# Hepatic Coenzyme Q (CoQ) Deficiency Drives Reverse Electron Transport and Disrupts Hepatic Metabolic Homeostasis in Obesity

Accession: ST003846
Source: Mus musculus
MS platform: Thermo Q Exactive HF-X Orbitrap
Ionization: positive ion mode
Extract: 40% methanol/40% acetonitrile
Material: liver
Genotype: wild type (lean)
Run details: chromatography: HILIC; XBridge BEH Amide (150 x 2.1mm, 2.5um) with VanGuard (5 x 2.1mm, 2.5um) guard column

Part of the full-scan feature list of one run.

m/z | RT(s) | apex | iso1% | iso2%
410.041 | 242 | 1.6e4 | - | -
255.035 | 242 | 1.6e4 | - | -
98.985 | 242 | 1.5e4 | - | -
275.019 | 242 | 1.5e4 | - | -
398.009 | 242 | 1.5e4 | - | -
228.052 | 242 | 1.5e4 | - | -
202.119 | 244 | 1.0e5 | - | -
253.037 | 244 | 3.7e4 | - | -
381.977 | 244 | 2.4e4 | - | -
282.030 | 244 | 2.3e4 | - | -
281.090 | 244 | 2.0e4 | - | -
229.086 | 244 | 1.7e4 | - | -
211.076 | 244 | 1.6e4 | - | -
387.994 | 244 | 1.5e4 | - | -
147.978 | 245 | 3.2e4 | - | -
139.050 | 245 | 2.2e4 | - | -
162.969 | 245 | 1.5e4 | - | -
267.885 | 247 | 3.9e4 | - | -
144.951 | 247 | 2.8e4 | - | -
171.113 | 247 | 2.5e4 | - | -
145.015 | 247 | 2.3e4 | - | -
437.236 | 247 | 1.8e4 | - | -
217.048 | 247 | 1.5e4 | - | -
226.144 | 248 | 4.9e4 | - | -
162.993 | 248 | 3.9e4 | - | -
162.929 | 250 | 7.5e4 | - | -
214.895 | 250 | 2.2e4 | - | -
144.928 | 251 | 5.2e4 | - | -
202.922 | 252 | 1.2e5 | - | -
171.077 | 252 | 7.2e4 | - | -
268.893 | 252 | 6.8e4 | - | -
116.107 | 252 | 6.1e4 | - | -
326.844 | 252 | 3.9e4 | - | -
274.025 | 252 | 1.9e4 | - | -
215.126 | 252 | 1.8e4 | - | -
324.846 | 254 | 7.1e4 | - | -
322.847 | 254 | 6.1e4 | - | -
240.121 | 254 | 3.7e4 | - | -
334.865 | 254 | 2.1e4 | - | -
129.052 | 255 | 4.0e4 | - | -
374.858 | 255 | 2.2e4 | - | -
308.886 | 255 | 2.0e4 | - | -
144.064 | 255 | 1.9e4 | - | -
250.892 | 255 | 1.6e4 | - | -
234.918 | 256 | 1.9e5 | - | -
301.205 | 256 | 1.8e5 | - | -
244.079 | 256 | 1.2e5 | - | -
168.946 | 256 | 1.2e5 | - | -
271.591 | 256 | 9.6e4 | - | -
542.174 | 256 | 9.6e4 | - | -
194.118 | 256 | 7.9e4 | - | -
274.910 | 256 | 7.3e4 | - | -
168.063 | 256 | 4.0e4 | - | -
194.079 | 256 | 3.8e4 | - | -
136.074 | 256 | 2.7e4 | - | -
318.900 | 256 | 2.6e4 | - | -
340.882 | 256 | 2.3e4 | - | -
136.062 | 256 | 2.3e4 | - | -
159.065 | 256 | 2.0e4 | - | -
85.029 | 256 | 2.0e4 | - | -
348.238 | 256 | 1.9e4 | - | -
134.118 | 256 | 1.9e4 | - | -
195.173 | 256 | 1.7e4 | - | -
134.097 | 256 | 1.7e4 | - | -
157.084 | 256 | 1.6e4 | - | -
402.882 | 256 | 1.6e4 | - | -
180.102 | 256 | 1.5e4 | - | -
296.918 | 256 | 1.5e4 | - | -
251.185 | 256 | 1.5e4 | - | -
254.071 | 258 | 1.8e5 | 11 | 46
212.149 | 258 | 1.6e5 | 10 | -
177.139 | 258 | 1.1e5 | 11 | -
152.071 | 258 | 9.4e4 | - | -
313.143 | 258 | 7.4e4 | 21 | -
222.112 | 258 | 7.1e4 | - | -
393.297 | 258 | 5.4e4 | 29 | -
192.102 | 258 | 5.4e4 | - | -
301.141 | 258 | 5.3e4 | 17 | -
413.266 | 258 | 5.0e4 | - | -
189.074 | 258 | 4.7e4 | - | -
335.125 | 258 | 4.6e4 | 24 | -
219.098 | 258 | 4.5e4 | - | -
241.079 | 258 | 4.4e4 | - | -
242.054 | 258 | 4.0e4 | - | -
130.967 | 258 | 3.4e4 | - | -
330.137 | 258 | 3.2e4 | - | -
300.126 | 258 | 3.1e4 | - | -
227.035 | 258 | 3.1e4 | - | -
172.097 | 258 | 2.9e4 | - | -
705.583 | 258 | 2.5e4 | - | -
155.070 | 258 | 2.4e4 | - | -
229.051 | 258 | 2.2e4 | - | -
128.071 | 258 | 2.0e4 | - | -
371.163 | 258 | 1.9e4 | - | -
165.102 | 258 | 1.8e4 | - | -
106.087 | 258 | 1.8e4 | - | -
247.227 | 258 | 1.8e4 | - | -
206.118 | 258 | 1.7e4 | - | -
276.196 | 258 | 1.6e4 | - | -
179.126 | 258 | 1.5e4 | - | -
381.298 | 258 | 1.5e4 | - | -
104.071 | 260 | 9.1e4 | - | -
107.071 | 260 | 7.4e4 | - | -
240.056 | 260 | 6.7e4 | - | -
165.139 | 260 | 4.9e4 | - | -
142.123 | 260 | 3.0e4 | - | -
281.048 | 260 | 2.7e4 | - | -
278.065 | 260 | 2.6e4 | - | -
289.071 | 260 | 2.6e4 | - | -
343.004 | 260 | 2.4e4 | - | -
197.165 | 260 | 2.3e4 | - | -
188.092 | 260 | 2.2e4 | - | -
205.170 | 260 | 2.2e4 | - | -
345.002 | 260 | 2.2e4 | - | -
164.991 | 260 | 1.8e4 | - | -
287.092 | 260 | 1.8e4 | - | -
243.134 | 260 | 1.6e4 | - | -
337.143 | 260 | 1.5e4 | - | -
123.056 | 261 | 1.8e5 | - | -
359.124 | 261 | 1.2e5 | 16 | -
209.979 | 261 | 1.2e5 | - | -
276.940 | 261 | 1.2e5 | - | -
261.088 | 261 | 1.1e5 | - | -
239.106 | 261 | 1.1e5 | - | -
265.116 | 261 | 7.8e4 | - | -
288.087 | 261 | 6.9e4 | - | -
240.109 | 261 | 5.6e4 | - | -
95.061 | 261 | 5.1e4 | - | -
386.124 | 261 | 4.8e4 | - | -
430.162 | 261 | 4.7e4 | - | -
191.154 | 261 | 4.4e4 | - | -
244.014 | 261 | 3.7e4 | - | -
189.031 | 261 | 3.7e4 | - | -
123.092 | 261 | 3.2e4 | - | -
112.087 | 261 | 2.5e4 | - | -
163.123 | 261 | 2.4e4 | - | -
125.108 | 261 | 2.3e4 | - | -
257.100 | 261 | 2.2e4 | - | -
330.098 | 261 | 2.0e4 | - | -
261.076 | 261 | 1.9e4 | - | -
196.181 | 261 | 1.8e4 | - | -
196.154 | 261 | 1.8e4 | - | -
129.066 | 261 | 1.7e4 | - | -
480.201 | 261 | 1.5e4 | - | -
140.107 | 261 | 1.5e4 | - | -
229.034 | 261 | 1.5e4 | - | -
253.239 | 261 | 1.5e4 | - | -
316.982 | 263 | 1.5e5 | - | -
172.061 | 263 | 1.4e5 | - | -
274.941 | 263 | 1.1e5 | - | -
167.049 | 263 | 8.0e4 | - | -
463.979 | 263 | 7.4e4 | - | -
126.047 | 263 | 6.1e4 | - | -
158.154 | 263 | 5.2e4 | - | -
84.045 | 263 | 4.2e4 | - | -
166.108 | 263 | 4.2e4 | - | -
278.938 | 263 | 2.7e4 | - | -
143.118 | 263 | 2.2e4 | - | -
246.012 | 263 | 2.1e4 | - | -
110.072 | 263 | 2.0e4 | - | -
311.160 | 263 | 1.9e4 | - | -
178.123 | 264 | 1.3e5 | - | -
227.043 | 264 | 6.5e4 | - | -
241.153 | 264 | 5.2e4 | - | -
157.080 | 264 | 4.3e4 | - | -
213.160 | 264 | 2.1e4 | - | -
714.008 | 264 | 1.5e4 | - | -
196.145 | 264 | 1.5e4 | - | -
143.049 | 265 | 1.7e5 | - | -
523.048 | 265 | 1.6e5 | - | -
118.063 | 265 | 1.2e5 | - | -
773.078 | 265 | 9.6e4 | - | -
257.179 | 265 | 8.4e4 | - | -
130.123 | 265 | 8.2e4 | - | -
150.000 | 265 | 8.0e4 | - | -
376.051 | 265 | 7.6e4 | - | -
501.066 | 265 | 7.3e4 | - | -
670.045 | 265 | 5.3e4 | - | -
648.063 | 265 | 4.9e4 | - | -
567.012 | 265 | 4.3e4 | - | -
626.081 | 265 | 4.2e4 | - | -
692.027 | 265 | 3.9e4 | - | -
110.008 | 265 | 3.3e4 | - | -
420.332 | 265 | 2.8e4 | - | -
839.023 | 265 | 2.2e4 | - | -
330.010 | 265 | 1.7e4 | - | -
775.073 | 265 | 1.5e4 | - | -
127.022 | 266 | 2.0e5 | - | -
420.015 | 266 | 1.5e5 | - | -
127.019 | 266 | 8.2e4 | - | -
273.019 | 266 | 8.2e4 | - | -
328.148 | 266 | 7.3e4 | - | -
118.108 | 266 | 5.0e4 | - | -
413.998 | 266 | 4.9e4 | - | -
795.059 | 266 | 4.6e4 | - | -
257.117 | 266 | 3.5e4 | - | -
400.029 | 266 | 3.4e4 | - | -
118.037 | 266 | 3.2e4 | - | -
525.044 | 266 | 2.7e4 | - | -
190.090 | 266 | 2.6e4 | - | -
